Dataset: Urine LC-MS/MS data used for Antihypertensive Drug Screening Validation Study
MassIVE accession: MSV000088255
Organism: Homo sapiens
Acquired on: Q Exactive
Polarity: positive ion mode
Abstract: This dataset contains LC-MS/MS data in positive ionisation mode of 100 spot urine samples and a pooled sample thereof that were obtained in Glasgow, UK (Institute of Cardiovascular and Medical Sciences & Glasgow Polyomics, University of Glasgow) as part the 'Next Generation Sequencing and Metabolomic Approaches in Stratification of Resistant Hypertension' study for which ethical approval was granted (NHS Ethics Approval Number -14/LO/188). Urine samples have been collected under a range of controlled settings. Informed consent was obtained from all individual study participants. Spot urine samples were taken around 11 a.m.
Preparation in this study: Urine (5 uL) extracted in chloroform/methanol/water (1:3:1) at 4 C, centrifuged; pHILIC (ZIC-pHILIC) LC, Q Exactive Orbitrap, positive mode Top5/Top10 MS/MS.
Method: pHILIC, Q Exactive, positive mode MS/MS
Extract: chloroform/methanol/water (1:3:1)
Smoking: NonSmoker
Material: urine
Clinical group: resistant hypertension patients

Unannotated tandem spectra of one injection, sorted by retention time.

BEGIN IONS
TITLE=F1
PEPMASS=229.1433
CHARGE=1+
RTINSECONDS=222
55.0547 19
67.0544 5
70.0649 5
83.0492 100
85.0286 5
85.0650 7
95.0853 10
103.0387 3
113.0237 6
113.0600 11
141.0907 17
142.0866 2
151.0748 7
211.1324 2
END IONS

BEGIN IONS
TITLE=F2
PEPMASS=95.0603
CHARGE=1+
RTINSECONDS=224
53.9977 100
54.0343 71
56.9957 2
65.0387 2
67.0544 4
68.0496 3
95.0600 20
END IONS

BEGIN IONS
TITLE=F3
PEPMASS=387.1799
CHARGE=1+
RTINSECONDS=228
51.0233 2
53.0391 8
65.0388 3
69.0336 6
79.0539 11
81.0338 2
91.0544 11
93.0701 10
95.0487 3
103.0546 8
105.0703 100
119.0486 14
121.0646 10
129.0544 2
END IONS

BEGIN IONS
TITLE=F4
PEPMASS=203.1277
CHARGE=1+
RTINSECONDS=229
57.0701 10
59.0494 17
73.0283 3
83.0493 3
87.0444 17
101.0599 62
102.1311 2
105.0703 4
111.0443 100
119.8871 3
129.0544 5
140.9005 2
185.1174 6
END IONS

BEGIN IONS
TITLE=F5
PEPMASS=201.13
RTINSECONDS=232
57.0701 4
91.0544 4
92.0581 13
102.0910 4
106.0734 5
120.0890 5
124.0841 16
127.0751 4
148.0833 23
159.1577 16
160.1601 33
166.0951 100
184.1055 26
201.1266 3
END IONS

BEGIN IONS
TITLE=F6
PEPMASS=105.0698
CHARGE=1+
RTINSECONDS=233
53.0389 24
79.0539 32
95.0610 4
103.0546 23
105.0703 100
END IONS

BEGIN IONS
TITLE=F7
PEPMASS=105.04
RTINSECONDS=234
53.0389 26
65.0382 9
79.0545 100
103.0536 60
END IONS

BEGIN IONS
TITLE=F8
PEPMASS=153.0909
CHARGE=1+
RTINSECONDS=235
55.0183 2
55.0543 9
65.0387 3
67.0544 3
81.0696 2
91.0543 13
93.0700 26
95.0495 13
110.0608 2
111.0809 100
125.0958 2
153.0901 14
END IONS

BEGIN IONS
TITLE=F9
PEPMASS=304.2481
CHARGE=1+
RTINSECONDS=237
53.0024 6
55.0544 12
69.0700 76
71.0492 1
83.0851 3
89.0596 1
111.1164 100
199.1683 13
END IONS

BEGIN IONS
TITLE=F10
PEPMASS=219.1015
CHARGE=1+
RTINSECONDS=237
55.0547 8
65.0387 10
67.0544 3
83.0492 33
91.0543 49
105.0702 4
109.1012 3
119.0497 100
143.0845 2
143.9455 2
155.1846 2
199.9736 2
203.1436 2
219.1028 3
END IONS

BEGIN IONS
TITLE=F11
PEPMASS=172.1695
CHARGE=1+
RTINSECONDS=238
53.0023 3
57.0702 11
60.0445 20
74.0964 2
114.9186 1
116.1068 19
130.1588 17
148.8196 1
172.1693 100
END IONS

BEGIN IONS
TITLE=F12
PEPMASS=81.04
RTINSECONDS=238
53.9979 43
54.0344 100
END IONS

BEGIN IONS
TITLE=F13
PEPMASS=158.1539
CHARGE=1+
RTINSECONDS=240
53.0027 1
57.0702 12
96.0095 1
102.0912 37
158.1531 100
END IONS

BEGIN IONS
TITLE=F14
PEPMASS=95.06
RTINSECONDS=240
53.9978 100
54.0343 71
61.0493 1
67.0289 2
67.0544 2
68.0497 3
95.0601 23
END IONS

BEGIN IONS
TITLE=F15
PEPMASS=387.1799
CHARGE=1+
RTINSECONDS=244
53.0390 7
65.0387 3
69.0336 6
79.0545 10
81.0336 2
83.0492 1
91.0544 13
93.0701 9
95.0495 2
103.0545 8
105.0702 100
119.0498 15
121.0647 10
129.0546 2
END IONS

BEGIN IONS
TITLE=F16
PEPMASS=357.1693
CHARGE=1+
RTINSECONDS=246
53.9214 1
65.0386 13
67.0544 2
83.0492 2
91.0543 34
93.0700 2
119.0497 100
137.0594 2
192.8603 2
END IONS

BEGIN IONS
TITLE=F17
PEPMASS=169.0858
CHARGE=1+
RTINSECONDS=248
53.0023 3
67.0544 3
69.0335 37
79.0545 10
81.0697 17
85.0650 9
99.0800 15
107.0856 3
109.0644 46
111.0441 100
123.0805 39
127.0749 53
151.0764 17
169.0847 54
END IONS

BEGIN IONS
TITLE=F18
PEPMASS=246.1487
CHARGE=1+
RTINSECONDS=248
83.0492 4
91.0543 6
94.0650 31
111.0441 100
111.0798 7
113.0602 8
118.8455 4
125.0281 5
146.0603 21
158.0965 5
186.0909 9
204.1026 18
224.9704 5
246.1490 24
END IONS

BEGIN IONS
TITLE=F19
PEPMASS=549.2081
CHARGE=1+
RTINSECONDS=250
168.0804 7
182.0830 18
195.0921 9
225.1006 38
251.0826 10
257.1292 6
269.0952 11
301.1172 100
354.6612 5
END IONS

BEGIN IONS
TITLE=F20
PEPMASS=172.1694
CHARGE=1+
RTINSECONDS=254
53.0023 1
57.0702 10
60.0445 14
62.9293 1
74.0964 4
98.0878 1
107.9506 1
116.1069 18
130.1587 13
172.1693 100
END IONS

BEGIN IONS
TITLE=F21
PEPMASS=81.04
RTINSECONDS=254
53.9978 36
54.0343 100
END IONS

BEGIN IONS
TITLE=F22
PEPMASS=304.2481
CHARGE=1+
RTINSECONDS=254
53.0024 7
55.0544 14
67.0539 2
69.0701 90
71.0492 1
83.0851 4
111.1165 100
199.1683 12
END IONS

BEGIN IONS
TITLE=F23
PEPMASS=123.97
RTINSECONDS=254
82.9454 100
83.0600 60
96.0443 24
END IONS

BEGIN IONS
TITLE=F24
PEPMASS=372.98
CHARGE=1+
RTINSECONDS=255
61.0108 17
62.9293 5
89.0419 36
206.0244 4
209.9466 100
250.9732 7
END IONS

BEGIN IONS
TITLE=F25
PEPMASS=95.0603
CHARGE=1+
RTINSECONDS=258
53.9978 100
54.0343 67
67.0294 2
95.0600 22
END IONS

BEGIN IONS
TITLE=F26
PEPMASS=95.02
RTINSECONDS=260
53.9978 100
54.0343 77
68.0497 3
END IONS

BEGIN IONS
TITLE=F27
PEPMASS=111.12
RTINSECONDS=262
53.0023 9
55.0543 23
69.0701 100
83.0607 11
END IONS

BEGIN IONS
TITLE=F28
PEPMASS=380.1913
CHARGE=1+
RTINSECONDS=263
55.0547 3
67.0544 17
79.0545 6
81.0697 70
85.0286 3
89.0596 6
95.0856 5
109.1012 4
123.1169 100
133.0859 4
151.1118 7
169.1227 13
187.1328 58
195.1232 6
END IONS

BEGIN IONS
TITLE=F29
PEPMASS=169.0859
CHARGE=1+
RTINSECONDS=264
69.0336 25
79.0545 13
81.0698 23
85.0650 9
86.0960 3
99.0802 13
107.0856 8
109.0645 48
111.0442 100
123.0807 41
127.0751 46
128.1071 4
151.0763 15
169.0849 62
END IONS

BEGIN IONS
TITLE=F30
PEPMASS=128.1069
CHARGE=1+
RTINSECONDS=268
72.0445 18
86.0960 37
121.8710 9
128.1070 100
END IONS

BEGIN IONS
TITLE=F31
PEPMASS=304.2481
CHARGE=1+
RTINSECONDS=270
53.0024 5
55.0544 10
67.0544 3
69.0701 70
71.0492 1
83.0851 2
84.0444 3
111.1165 100
129.0655 1
130.0502 4
199.1686 12
END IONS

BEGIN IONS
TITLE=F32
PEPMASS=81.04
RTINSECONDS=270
53.9977 38
54.0343 100
END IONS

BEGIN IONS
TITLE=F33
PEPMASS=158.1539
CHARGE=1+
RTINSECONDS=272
57.0702 18
59.0494 14
70.0649 2
95.0856 10
98.0961 4
102.0910 37
108.0805 5
121.1456 2
126.0917 3
140.1075 2
158.1549 100
END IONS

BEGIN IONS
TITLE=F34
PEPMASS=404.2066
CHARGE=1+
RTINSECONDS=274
53.0390 10
57.0337 2
69.0335 15
79.0545 8
83.0492 3
85.0286 6
91.0543 24
93.0698 24
103.0546 6
105.0701 100
119.0496 17
121.0647 29
129.0543 3
147.0650 6
END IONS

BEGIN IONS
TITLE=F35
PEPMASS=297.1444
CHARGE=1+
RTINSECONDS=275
67.0544 27
82.0653 38
84.0810 92
94.0649 27
122.0600 26
134.0962 100
146.0970 30
148.1123 38
150.0913 62
175.1225 41
192.1024 73
237.1230 35
239.1369 28
255.1342 51
END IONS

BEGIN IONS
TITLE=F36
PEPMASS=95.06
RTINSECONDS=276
53.9977 100
54.0343 69
55.0419 2
67.0294 2
67.0544 3
68.0497 2
95.0600 21
END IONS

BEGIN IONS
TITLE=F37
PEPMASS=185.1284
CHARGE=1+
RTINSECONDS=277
69.0336 6
70.0651 13
98.0602 57
100.0754 5
125.1078 18
126.0916 100
143.1186 9
185.1290 18
END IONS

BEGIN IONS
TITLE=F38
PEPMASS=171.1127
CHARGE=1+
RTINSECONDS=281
55.0543 5
56.0498 5
57.0576 12
72.0445 12
84.0446 27
84.0804 10
89.0707 6
108.0808 9
125.1077 100
126.0916 4
130.0502 14
130.0869 7
154.0867 5
171.1135 83
END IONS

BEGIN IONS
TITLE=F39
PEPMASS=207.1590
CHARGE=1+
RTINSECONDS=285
53.0027 4
55.0547 21
57.0701 31
73.0650 5
83.0600 4
83.0858 6
89.0595 100
101.0964 9
124.0867 7
125.0957 4
133.0858 15
148.0869 7
151.0976 4
165.1150 9
END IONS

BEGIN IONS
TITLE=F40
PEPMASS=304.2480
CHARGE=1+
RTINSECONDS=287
53.0024 5
55.0544 12
57.0700 2
69.0700 66
71.0492 1
83.0850 4
85.0286 11
111.1164 100
199.1687 11
END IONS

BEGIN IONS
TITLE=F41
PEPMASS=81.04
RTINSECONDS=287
53.9978 35
54.0343 100
67.9980 2
END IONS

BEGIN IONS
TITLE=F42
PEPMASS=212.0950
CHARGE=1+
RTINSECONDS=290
53.0023 2
58.0652 14
59.0495 3
70.0649 2
72.0806 11
88.0755 3
90.0915 8
123.0109 11
141.0210 1
168.0681 4
171.1135 1
212.0959 100
END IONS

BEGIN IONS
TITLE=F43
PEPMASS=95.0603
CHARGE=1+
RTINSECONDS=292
53.9978 100
54.0343 61
68.0497 5
95.0601 36
END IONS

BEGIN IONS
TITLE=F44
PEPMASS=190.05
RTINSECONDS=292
65.0387 3
84.0203 4
87.0187 8
89.0388 23
98.0601 5
100.9693 3
116.0494 27
116.0711 7
130.0249 7
134.0125 3
134.0595 4
149.0229 5
162.0547 100
190.0504 44
END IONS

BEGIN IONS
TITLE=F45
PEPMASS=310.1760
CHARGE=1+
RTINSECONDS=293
56.0499 4
83.0602 6
84.0445 65
85.0287 27
91.0544 43
101.0704 4
129.0655 14
130.0502 100
136.0755 13
147.0770 9
219.1122 3
247.1079 4
248.0906 8
265.1167 13
END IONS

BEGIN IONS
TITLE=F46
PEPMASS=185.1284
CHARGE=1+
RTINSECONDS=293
68.0497 1
69.0335 6
70.0650 15
98.0601 57
100.0755 5
125.1075 16
126.0915 100
143.1182 10
149.0437 5
167.0538 8
185.1289 25
END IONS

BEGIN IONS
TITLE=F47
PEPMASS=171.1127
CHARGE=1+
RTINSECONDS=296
57.0576 11
72.0446 11
84.0445 14
84.0806 8
85.0282 7
89.0708 7
108.0805 10
112.0757 3
125.1078 100
126.0916 5
130.0502 5
130.0868 16
154.0867 4
171.1135 82
END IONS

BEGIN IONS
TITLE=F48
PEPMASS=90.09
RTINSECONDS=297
57.0578 2
70.0649 11
72.0810 100
90.0912 48
END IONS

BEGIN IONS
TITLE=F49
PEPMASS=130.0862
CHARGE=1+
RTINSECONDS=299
56.0263 4
56.0498 6
57.0337 10
74.0964 6
84.0444 30
84.0810 37
85.0286 100
103.0536 5
112.0758 29
113.8891 4
125.9132 5
130.0866 78
END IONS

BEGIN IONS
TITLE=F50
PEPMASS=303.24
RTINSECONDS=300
60.0810 4
85.0287 100
86.0318 44
146.1625 5
244.1612 20
249.1952 5
END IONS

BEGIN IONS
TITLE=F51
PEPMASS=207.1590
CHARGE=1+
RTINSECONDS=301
55.0547 9
57.0702 31
73.0644 4
83.0607 8
89.0596 100
101.0965 19
107.0699 4
110.1431 4
118.9882 4
124.0868 17
133.0857 28
136.8329 4
165.1131 17
166.0975 5
END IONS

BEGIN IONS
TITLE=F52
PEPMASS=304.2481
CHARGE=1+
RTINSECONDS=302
53.0024 5
55.0544 10
57.0700 1
69.0700 72
71.0492 1
83.0858 2
85.0286 2
89.0596 1
111.1164 100
199.1683 14
END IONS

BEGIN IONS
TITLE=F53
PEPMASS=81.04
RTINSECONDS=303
52.9727 2
53.0525 2
53.9977 35
54.0343 100
55.0307 2
57.0709 2
END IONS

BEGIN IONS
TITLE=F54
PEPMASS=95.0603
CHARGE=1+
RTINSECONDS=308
53.9978 100
54.0343 60
62.9862 2
68.0497 3
95.0601 31
END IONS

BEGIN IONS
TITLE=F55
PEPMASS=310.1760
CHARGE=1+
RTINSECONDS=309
56.0500 5
65.0387 3
83.0601 6
84.0445 69
85.0286 19
91.0543 43
101.0713 2
129.0655 13
130.0502 100
136.0755 12
147.0768 10
247.1066 5
248.0909 7
265.1159 13
END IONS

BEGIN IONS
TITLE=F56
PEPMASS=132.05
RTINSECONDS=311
61.0109 100
62.9288 3
68.0496 15
70.0649 3
86.0960 3
88.0761 3
92.0086 3
114.0911 4
120.9914 3
END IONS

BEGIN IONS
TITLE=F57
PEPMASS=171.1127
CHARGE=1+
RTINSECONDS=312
55.0543 6
57.0576 11
72.0446 11
84.0445 16
84.0811 12
85.0281 8
89.0707 6
108.0805 8
112.0757 4
125.1078 100
126.0916 5
130.0505 8
130.0867 15
171.1134 83
END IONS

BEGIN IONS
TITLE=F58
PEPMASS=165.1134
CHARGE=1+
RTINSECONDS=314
66.0340 39
83.0600 8
107.0602 100
119.0362 2
124.0866 56
148.0865 62
165.1127 26
END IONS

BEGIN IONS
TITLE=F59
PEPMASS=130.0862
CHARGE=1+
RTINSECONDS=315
51.0691 4
56.0497 6
57.0336 10
57.0700 6
58.0651 6
74.0958 6
84.0443 42
84.0809 31
85.0285 87
94.0649 4
111.1419 4
112.0755 50
130.0866 100
END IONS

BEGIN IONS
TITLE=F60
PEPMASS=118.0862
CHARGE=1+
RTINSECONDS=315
58.0656 100
59.0730 4
72.0804 4
76.0753 31
80.1068 2
100.0754 30
118.0861 35
END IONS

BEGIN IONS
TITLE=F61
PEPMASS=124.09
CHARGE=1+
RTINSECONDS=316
51.9545 4
80.0491 5
82.9452 9
83.0606 12
96.0442 6
100.8961 5
124.0866 100
END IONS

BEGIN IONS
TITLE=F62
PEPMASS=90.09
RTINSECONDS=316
57.0573 2
70.0649 13
72.0806 100
90.0913 68
END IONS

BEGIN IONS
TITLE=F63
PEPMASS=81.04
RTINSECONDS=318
53.9978 38
54.0343 100
END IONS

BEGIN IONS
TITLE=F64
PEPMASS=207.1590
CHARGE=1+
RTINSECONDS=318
53.0023 4
55.0547 9
57.0702 34
66.0340 6
73.0649 4
83.0600 7
83.0851 4
89.0598 100
101.0964 22
107.0709 5
124.0867 16
133.0858 22
151.0959 7
165.1130 8
END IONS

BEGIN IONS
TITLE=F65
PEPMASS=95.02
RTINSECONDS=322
53.9978 100
54.0343 71
67.0294 2
68.0491 3
84.0949 2
END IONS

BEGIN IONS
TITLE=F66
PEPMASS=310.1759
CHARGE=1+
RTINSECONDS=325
56.0498 5
65.0387 2
83.0601 8
84.0445 71
85.0286 10
91.0544 47
101.0704 3
129.0655 13
130.0502 100
136.0753 15
147.0766 12
247.1081 5
248.0901 7
265.1160 13
END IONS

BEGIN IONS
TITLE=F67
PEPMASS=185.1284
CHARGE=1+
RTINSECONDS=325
69.0335 6
70.0650 14
98.0601 58
100.0757 6
108.0805 1
125.1077 16
126.0916 100
143.1187 9
185.1289 26
END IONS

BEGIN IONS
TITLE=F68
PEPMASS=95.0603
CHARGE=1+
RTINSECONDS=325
53.9978 100
54.0344 66
68.0497 5
95.0602 40
END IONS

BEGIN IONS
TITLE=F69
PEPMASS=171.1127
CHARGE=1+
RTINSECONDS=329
55.0543 5
56.0498 4
57.0575 11
72.0447 12
84.0445 13
84.0805 11
85.0286 5
89.0707 6
108.0805 9
112.0758 3
125.1078 100
130.0502 5
130.0870 17
171.1135 76
END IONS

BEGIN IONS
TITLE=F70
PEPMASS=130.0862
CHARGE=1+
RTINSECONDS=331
56.0498 5
56.8991 3
57.0337 9
57.0700 6
58.0655 9
74.0964 4
84.0445 29
84.0810 44
85.0286 100
112.0757 54
130.0867 88
END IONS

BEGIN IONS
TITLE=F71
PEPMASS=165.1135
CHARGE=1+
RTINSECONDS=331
66.0340 31
75.0696 1
83.0607 4
101.0791 2
107.0602 100
124.0395 2
124.0866 55
140.0587 2
148.0866 56
165.1129 28
END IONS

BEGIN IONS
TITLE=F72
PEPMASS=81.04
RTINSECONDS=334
53.9978 30
54.0343 100
END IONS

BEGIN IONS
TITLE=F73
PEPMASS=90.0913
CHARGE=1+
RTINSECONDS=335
51.0951 2
52.4752 1
68.4588 2
70.0649 12
70.1640 2
72.0810 100
90.0912 49
END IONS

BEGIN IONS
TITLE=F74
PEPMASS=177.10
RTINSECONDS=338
56.9696 4
80.0491 96
98.0601 26
136.0483 7
177.1022 100
END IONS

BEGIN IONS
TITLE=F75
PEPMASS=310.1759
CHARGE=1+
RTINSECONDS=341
56.0498 4
65.0386 3
83.0600 6
84.0444 74
85.0286 5
91.0543 45
101.0713 3
129.0654 13
130.0501 100
136.0755 12
147.0766 11
247.1087 5
248.0901 5
265.1163 15
END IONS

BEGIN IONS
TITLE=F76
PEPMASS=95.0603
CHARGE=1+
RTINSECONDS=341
53.9977 100
54.0343 73
68.0496 9
95.0601 56
END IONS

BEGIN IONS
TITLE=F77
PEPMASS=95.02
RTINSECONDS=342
53.9978 100
54.0343 79
68.0496 11
END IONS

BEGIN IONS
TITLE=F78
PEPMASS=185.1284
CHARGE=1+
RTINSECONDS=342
62.9294 85
82.0652 2
96.0809 2
98.0610 2
103.9554 7
105.0385 2
121.9665 100
125.1077 3
126.0916 3
127.0954 4
140.1090 3
140.1184 7
143.0650 2
144.9827 33
END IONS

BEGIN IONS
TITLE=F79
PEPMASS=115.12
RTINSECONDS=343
55.0545 34
72.0806 100
74.0967 48
115.1233 14
END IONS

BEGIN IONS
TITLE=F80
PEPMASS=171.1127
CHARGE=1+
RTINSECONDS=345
55.0543 4
57.0576 9
72.0447 14
84.0447 12
84.0810 8
85.0286 2
89.0708 8
108.0805 7
112.0758 2
125.1078 100
130.0502 7
130.0869 12
154.0867 2
171.1135 67
END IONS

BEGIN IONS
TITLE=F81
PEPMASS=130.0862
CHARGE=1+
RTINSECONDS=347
56.0498 6
57.0337 12
57.0700 8
58.0651 11
80.1110 7
84.0444 31
84.0811 64
85.0286 67
112.0760 79
122.9526 7
130.0866 100
END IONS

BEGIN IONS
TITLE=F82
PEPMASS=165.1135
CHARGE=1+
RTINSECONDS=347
66.0341 29
83.0600 8
95.0610 4
96.0684 5
101.0791 4
107.0604 100
124.0870 53
148.0870 59
165.1131 29
END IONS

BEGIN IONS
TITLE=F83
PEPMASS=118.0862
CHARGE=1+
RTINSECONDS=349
58.0656 100
59.0731 10
76.0760 33
100.0755 27
118.0859 61
END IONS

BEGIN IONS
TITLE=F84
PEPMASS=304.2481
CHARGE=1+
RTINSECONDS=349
53.0027 5
55.0544 12
57.0700 1
69.0701 72
83.0851 3
85.0286 4
89.0596 1
111.1164 100
199.1682 12
END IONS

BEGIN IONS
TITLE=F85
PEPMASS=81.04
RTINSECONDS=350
53.9978 30
54.0343 100
56.0764 2
76.0269 2
END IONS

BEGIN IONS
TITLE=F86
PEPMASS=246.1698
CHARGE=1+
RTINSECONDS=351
59.1778 5
60.6109 5
72.3208 5
85.0286 100
187.0966 26
246.1710 34
END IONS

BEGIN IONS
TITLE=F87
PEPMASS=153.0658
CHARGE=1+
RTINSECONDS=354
53.0389 8
57.0664 1
67.0414 2
80.0491 7
82.0646 2
84.0444 2
92.0498 35
96.0443 7
108.0444 11
110.0598 13
126.0550 19
135.0544 2
136.0393 6
153.0650 100
END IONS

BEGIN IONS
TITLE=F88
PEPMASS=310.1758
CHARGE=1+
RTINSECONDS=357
56.0499 4
65.0387 3
83.0601 6
84.0445 68
85.0286 3
91.0544 42
101.0713 3
129.0654 12
130.0502 100
136.0754 13
147.0768 9
247.1080 5
248.0905 6
265.1161 11
END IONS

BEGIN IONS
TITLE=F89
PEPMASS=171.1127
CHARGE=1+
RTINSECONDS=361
55.0543 4
56.0498 2
57.0575 10
72.0446 13
84.0445 22
84.0812 8
85.0286 5
89.0707 5
108.0805 7
112.0758 2
125.1078 100
130.0504 11
130.0868 12
171.1135 73
END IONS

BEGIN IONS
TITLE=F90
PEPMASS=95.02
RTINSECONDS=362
53.9977 100
54.0343 86
68.0497 13
END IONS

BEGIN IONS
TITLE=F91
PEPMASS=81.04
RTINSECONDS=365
53.9978 39
54.0344 100
62.9080 3
69.9627 2
END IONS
